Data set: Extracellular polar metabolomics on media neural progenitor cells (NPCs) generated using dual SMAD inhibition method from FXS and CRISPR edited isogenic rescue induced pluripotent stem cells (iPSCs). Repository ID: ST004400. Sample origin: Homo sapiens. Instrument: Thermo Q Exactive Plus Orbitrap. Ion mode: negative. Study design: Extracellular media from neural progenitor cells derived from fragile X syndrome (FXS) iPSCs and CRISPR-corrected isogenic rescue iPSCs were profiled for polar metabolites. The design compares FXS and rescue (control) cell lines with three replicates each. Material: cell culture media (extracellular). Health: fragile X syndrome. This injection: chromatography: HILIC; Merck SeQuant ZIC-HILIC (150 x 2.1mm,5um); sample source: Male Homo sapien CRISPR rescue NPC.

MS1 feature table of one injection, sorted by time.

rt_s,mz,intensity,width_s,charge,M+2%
5,220.084,6.9e4,7,-,-
8,121.059,7.4e4,6,-,-
8,219.088,6.9e4,14,-,-
8,187.073,6.7e4,19,-,-
8,131.060,6.2e4,7,-,-
9,76.003,3.6e5,10,-,-
9,100.998,1.3e5,10,-,-
9,115.014,1.2e5,12,-,-
9,79.029,1.1e5,10,-,-
9,76.987,1.1e5,9,-,-
9,84.019,1.0e5,6,-,-
9,123.030,8.7e4,13,-,-
9,137.054,8.4e4,6,-,-
9,154.061,8.2e4,10,-,-
9,92.013,8.0e4,12,-,-
9,126.030,7.3e4,7,-,-
9,92.974,7.2e4,85,-,-
9,160.070,6.8e4,12,-,-
9,167.045,6.6e4,9,-,-
12,235.953,6.9e4,14,-,-
12,95.984,6.7e4,13,-,-
14,131.035,7.0e5,6,-,-
14,141.029,8.5e4,10,-,-
14,122.043,6.6e4,12,-,-
15,164.115,6.7e4,14,-,-
18,134.972,6.4e4,9,-,-
21,188.038,6.5e4,12,-,-
22,133.991,8.6e4,131,-,-
22,99.925,6.8e4,13,-,-
25,108.019,7.6e5,9,-,-
25,146.054,2.4e5,10,-,-
25,151.061,2.2e5,7,-,-
25,104.024,1.7e5,9,-,-
25,137.046,1.6e5,7,-,-
25,79.029,1.4e5,9,-,-
25,123.066,1.4e5,4,-,-
25,165.066,1.1e5,127,-,-
25,149.054,1.1e5,10,-,-
25,154.061,1.1e5,7,-,-
25,218.068,1.1e5,12,-,-
25,174.041,8.3e4,9,-,-
25,187.081,7.9e4,7,-,-
25,119.043,7.9e4,7,-,-
25,217.084,7.6e4,6,-,-
25,181.071,7.4e4,30,-,-
25,220.084,7.1e4,6,-,-
25,153.066,7.0e4,7,-,-
27,114.018,6.0e5,9,-,-
27,94.003,4.1e5,6,-,-
27,134.071,3.9e5,7,-,-
27,76.003,3.7e5,7,-,-
27,111.055,3.7e5,7,-,-
27,98.035,1.9e5,9,-,-
27,115.050,1.9e5,13,-,-
27,97.003,1.8e5,6,-,-
27,115.014,1.4e5,7,-,-
27,92.032,1.1e5,12,-,-
27,155.045,9.2e4,20,-,-
27,115.029,8.8e4,13,-,-
27,215.093,8.4e4,7,-,-
27,149.071,8.1e4,7,-,-
27,112.003,8.0e4,6,-,-
27,219.088,7.8e4,6,-,-
27,139.014,7.7e4,14,-,-
27,146.046,7.6e4,9,-,-
27,121.059,7.5e4,7,-,-
27,187.098,7.0e4,7,-,-
27,215.057,6.8e4,12,-,-
27,180.041,6.8e4,26,-,-
27,84.044,6.4e4,6,-,-
28,235.953,7.4e4,10,-,-
31,188.038,9.1e4,14,-,-
31,179.034,7.9e4,62,-,-
32,164.034,7.5e4,33,-,-
32,157.086,7.2e4,19,-,-
34,146.045,6.5e4,7,-,-
34,95.984,6.4e4,9,-,-
37,94.976,7.2e4,23,-,-
37,170.081,6.6e4,20,-,-
38,131.034,7.9e5,7,-,-
38,115.029,8.0e4,19,-,-
38,149.993,7.0e4,53,-,-
41,121.028,1.6e5,36,-,-
41,106.043,7.2e4,6,-,-
41,94.982,6.6e4,7,-,-
41,103.002,6.1e4,20,-,-
43,122.043,6.0e4,10,-,-
44,216.052,7.4e4,17,-,-
44,143.070,6.5e4,29,-,-
44,207.011,6.1e4,6,-,-
45,131.035,8.4e5,9,1,-
45,134.972,8.1e4,32,-,-
45,187.098,6.7e4,12,-,-
45,119.043,6.3e4,16,-,-
45,140.071,6.1e4,38,-,-
47,218.068,1.0e5,20,-,-
47,127.003,7.1e4,72,-,-
47,122.054,6.4e4,6,-,-
48,115.014,1.5e5,12,-,-
48,76.987,1.2e5,10,-,-
48,92.032,9.3e4,27,-,-
48,121.059,8.4e4,17,-,-
48,125.071,8.0e4,13,-,-
48,172.051,7.7e4,19,-,-
48,167.045,6.8e4,27,-,-
48,158.054,6.7e4,12,-,-
48,164.065,6.6e4,9,-,-
48,131.043,6.5e4,19,-,-
48,215.093,6.4e4,14,-,-
50,154.050,6.6e4,32,-,-
50,114.935,6.0e4,27,-,-
51,79.029,1.2e5,12,-,-
51,168.049,6.6e4,46,-,-
51,124.014,6.2e4,7,-,-
54,170.081,7.0e4,12,-,-
56,113.023,7.3e5,46,-,-
56,90.970,6.4e4,6,-,-
60,131.060,8.1e4,7,-,-
61,137.046,1.1e5,9,-,-
61,123.066,9.9e4,7,-,-
61,187.073,8.2e4,32,-,-
61,190.061,7.0e4,30,-,-
61,187.081,6.9e4,16,-,-
61,204.052,6.1e4,27,-,-
63,76.003,3.9e5,9,-,-
63,94.003,3.3e5,7,-,-
63,100.998,1.7e5,9,-,-
63,104.024,1.6e5,7,-,-
63,94.040,1.2e5,9,-,-
63,121.003,1.0e5,66,-,-
63,93.044,1.0e5,7,-,-
63,165.041,9.9e4,43,-,-
63,123.030,9.6e4,30,-,-
63,84.019,9.6e4,9,-,-
63,126.030,9.5e4,7,-,-
63,154.061,9.3e4,35,-,-
63,149.054,9.1e4,23,-,-
63,106.036,8.6e4,25,-,-
63,217.073,8.4e4,16,-,-
63,135.038,8.2e4,10,-,-
63,197.082,8.1e4,45,-,-
63,146.046,7.9e4,23,-,-
63,115.029,7.6e4,6,-,-
63,149.082,7.5e4,40,-,-
63,172.051,7.5e4,27,-,-
63,149.071,7.5e4,23,-,-
63,112.003,6.9e4,6,-,-
63,73.016,6.9e4,13,-,-
63,170.046,6.8e4,30,-,-
63,160.070,6.8e4,6,-,-
63,175.025,6.7e4,27,-,-
63,192.077,6.7e4,7,-,-
63,164.065,6.6e4,6,-,-
63,153.066,6.5e4,16,-,-
63,139.061,6.1e4,6,-,-
64,155.035,1.5e5,17,-,-
64,144.019,9.7e4,10,-,-
64,158.054,9.5e4,10,-,-
64,139.014,6.6e4,29,-,-
64,125.071,6.4e4,6,-,-
64,124.058,6.0e4,12,-,-
67,106.980,5.6e5,111,-,-
69,157.013,8.5e4,104,-,-
69,99.924,7.4e4,63,-,-
69,134.972,7.1e4,14,-,-
69,157.086,6.7e4,23,-,-
70,116.958,6.1e4,25,-,-
71,218.104,7.1e4,6,-,-
71,165.018,6.6e4,17,-,-
74,120.065,4.8e5,133,-,-
76,152.038,8.9e4,12,-,-
79,79.029,1.3e5,36,-,-
79,92.032,1.1e5,12,-,-
79,84.019,9.3e4,22,-,-
79,132.038,9.3e4,7,-,-
79,215.093,8.9e4,26,-,-
79,153.066,8.0e4,25,-,-
79,114.935,7.7e4,23,-,-
79,126.030,7.5e4,9,-,-
79,220.101,7.3e4,71,-,-
79,122.054,7.0e4,17,-,-
79,90.970,6.7e4,7,-,-
79,114.027,6.6e4,6,-,-
79,94.976,6.4e4,26,-,-
80,189.041,7.6e4,20,-,-
80,121.059,7.5e4,29,-,-
80,119.043,7.2e4,7,-,-
80,186.041,6.8e4,16,-,-
80,131.043,6.2e4,12,-,-
84,76.987,8.7e4,9,-,-
84,112.003,8.4e4,12,-,-
84,164.034,7.3e4,43,-,-
84,122.043,6.6e4,7,-,-
84,221.067,6.2e4,4,-,-
89,94.982,6.5e4,7,-,-
90,104.024,1.3e5,26,-,-
90,143.070,6.8e4,29,-,-
90,149.071,6.6e4,25,-,-
90,149.993,6.4e4,27,-,-
92,90.970,6.5e4,9,-,-
